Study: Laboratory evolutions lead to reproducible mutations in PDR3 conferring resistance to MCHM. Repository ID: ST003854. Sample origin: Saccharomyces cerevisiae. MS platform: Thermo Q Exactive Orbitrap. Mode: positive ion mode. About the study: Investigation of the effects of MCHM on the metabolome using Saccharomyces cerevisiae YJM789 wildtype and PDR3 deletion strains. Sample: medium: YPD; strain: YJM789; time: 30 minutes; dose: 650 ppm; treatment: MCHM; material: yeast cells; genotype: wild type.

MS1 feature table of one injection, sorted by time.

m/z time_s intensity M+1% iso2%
465.207 120 1.4e6 - -
238.045 120 1.3e6 - -
170.045 120 1.2e6 - -
89.507 120 8.9e5 - -
296.066 120 8.8e5 - -
198.053 120 8.4e5 - -
574.130 120 7.9e5 - -
227.064 120 7.8e5 - -
259.108 120 5.8e5 - -
125.000 120 5.8e5 - -
616.294 120 5.8e5 - -
206.079 120 5.6e5 - -
184.073 120 4.8e5 - -
82.053 120 4.4e5 - -
270.106 120 4.2e5 - -
58.066 120 3.9e5 - -
362.156 120 3.4e5 - -
215.103 120 2.5e5 - -
457.241 120 2.5e5 - -
64.527 120 2.3e5 - -
58.066 120 2.2e5 - -
124.040 120 2.0e5 - -
398.204 120 1.7e5 - -
408.369 120 1.4e5 - -
277.103 121 2.1e6 - -
267.109 121 1.9e6 11 -
445.241 121 1.5e6 - -
347.193 121 1.5e6 - -
450.199 121 1.4e6 - -
514.262 121 1.2e6 - -
735.331 121 8.9e5 40 -
501.267 121 8.1e5 29 -
276.156 121 7.9e5 - -
536.244 121 7.2e5 - -
70.066 121 5.4e5 - -
141.066 121 2.3e5 - -
444.209 121 2.1e5 - -
495.256 121 2.0e5 - -
60.082 121 1.9e5 - -
198.085 122 1.3e6 - -
275.135 122 1.2e6 - -
169.097 122 1.1e6 - -
644.325 122 1.1e6 - -
104.107 122 6.2e5 - -
237.091 122 5.2e5 - -
113.071 122 5.2e5 - -
582.289 122 4.4e5 - -
515.245 122 3.3e5 - -
401.223 122 2.4e5 - -
462.219 122 1.5e5 - -
298.101 123 1.1e6 - -
377.149 123 1.0e6 - -
328.174 123 1.0e6 35 -
677.323 123 8.9e5 38 -
491.210 123 7.4e5 - -
510.218 123 7.1e5 - -
231.098 123 4.6e5 - -
570.288 123 4.3e5 - -
282.118 123 3.9e5 - -
329.183 123 3.6e5 - -
243.145 123 2.4e5 - -
667.341 123 2.3e5 - -
419.177 123 2.2e5 - -
404.214 123 1.6e5 - -
100.076 123 1.5e5 - -
585.288 123 2.2e6 32 -
519.205 123 1.3e6 - -
431.213 123 9.5e5 - -
223.075 123 9.3e5 - -
495.218 123 9.1e5 - -
110.522 123 8.3e5 - -
673.352 123 7.9e5 - -
402.199 123 7.6e5 - -
579.241 123 5.1e5 - -
416.177 123 4.4e5 - -
293.148 123 4.1e5 - -
416.214 123 3.4e5 - -
452.176 123 3.3e5 - -
122.082 123 3.2e5 - -
545.257 123 3.2e5 - -
246.109 123 3.2e5 - -
320.127 123 2.4e5 - -
61.048 123 2.0e5 - -
397.220 123 1.4e5 - -
463.204 123 1.4e5 - -
337.314 123 1.3e5 - -
201.124 123 1.1e5 - -
525.304 123 8.9e4 - -
342.140 124 1.4e6 - -
173.056 124 7.7e5 - -
347.156 124 6.3e5 - -
343.173 124 3.1e5 - -
245.077 124 2.8e5 - -
287.135 124 2.1e5 - -
127.051 124 2.0e5 - -
318.130 125 2.0e6 - -
310.113 125 1.9e6 13 -
234.098 125 1.5e6 - -
361.172 125 1.1e6 16 -
556.273 125 1.0e6 26 -
558.289 125 3.8e5 - -
726.379 125 3.8e5 - -
113.518 125 3.6e5 - -
348.140 125 2.7e5 - -
268.176 125 2.2e5 - -
292.103 125 2.1e5 - -
448.204 125 1.4e5 - -
376.183 126 2.2e6 - -
359.156 126 2.1e6 - -
431.225 126 2.1e6 - -
584.304 126 2.0e6 - -
388.183 126 1.8e6 16 -
501.231 126 9.6e5 - -
606.286 126 6.3e5 - -
592.784 126 6.3e5 68 -
331.161 126 4.6e5 - -
450.256 126 3.5e5 - -
260.053 126 2.5e5 - -
720.368 126 1.9e5 - -
447.219 127 1.1e6 - -
506.192 127 1.1e6 - -
306.094 127 7.9e5 - -
249.072 127 6.9e5 - -
441.738 127 5.9e5 - -
642.309 127 5.5e5 30 -
550.119 127 4.7e5 - -
487.252 127 1.6e6 20 -
299.172 127 9.7e5 - -
306.130 127 8.7e5 - -
294.112 127 7.2e5 - -
333.141 127 6.2e5 - -
404.178 127 5.5e5 - -
496.264 127 4.7e5 64 -
377.167 127 3.7e5 - -
217.082 127 3.4e5 - -
278.135 127 3.0e5 - -
335.074 127 2.6e5 - -
359.193 127 2.5e5 - -
387.187 127 2.5e5 - -
114.517 127 1.6e5 - -
346.311 127 1.3e5 - -
144.102 127 1.2e5 - -
367.172 127 1.0e5 - -
315.167 128 1.6e6 - -
145.061 128 1.5e6 - -
705.321 128 1.5e6 33 -
400.194 128 1.1e6 - -
487.215 128 9.8e5 19 -
164.075 128 8.9e5 - -
83.058 128 7.7e5 - -
385.170 128 7.7e5 - -
417.198 128 6.3e5 - -
221.170 128 5.4e5 - -
474.221 128 5.3e5 - -
334.125 128 2.6e5 - -
345.141 128 2.2e5 - -
360.188 128 2.1e5 - -
185.984 128 1.4e5 - -
251.186 128 1.4e5 - -
90.977 128 1.1e5 - -
424.363 128 1.1e5 - -
420.259 128 9.9e4 - -
712.363 129 2.1e6 35 -
602.279 129 1.9e6 - -
603.282 129 1.7e6 27 -
164.092 129 1.5e6 - -
285.167 129 8.7e5 - -
625.264 129 6.8e5 - -
734.345 129 6.2e5 - -
358.172 129 6.0e5 - -
147.085 129 5.0e5 - -
302.144 129 4.9e5 - -
641.326 129 4.8e5 - -
697.352 129 4.8e5 37 -
129.055 129 2.8e5 - -
250.092 129 2.4e5 - -
373.173 129 2.3e5 - -
356.685 129 2.2e5 - -
624.261 129 1.6e5 - -
389.167 129 1.3e5 - -
199.108 129 1.3e5 - -
579.245 130 1.5e6 - -
187.072 130 9.3e5 - -
422.250 130 7.3e5 - -
211.629 130 7.3e5 - -
319.125 130 5.6e5 - -
344.156 130 4.9e5 - -
226.080 130 4.7e5 - -
315.077 130 3.4e5 - -
743.357 130 2.5e5 - -
541.262 130 2.5e5 - -
476.199 130 2.2e5 - -
260.197 130 1.8e5 - -
189.980 130 1.1e5 - -
414.199 131 2.3e6 14 -
613.295 131 2.1e6 31 -
252.109 131 2.0e6 - -
220.082 131 1.7e6 8 18
238.092 131 1.6e6 - -
266.124 131 1.5e6 - -
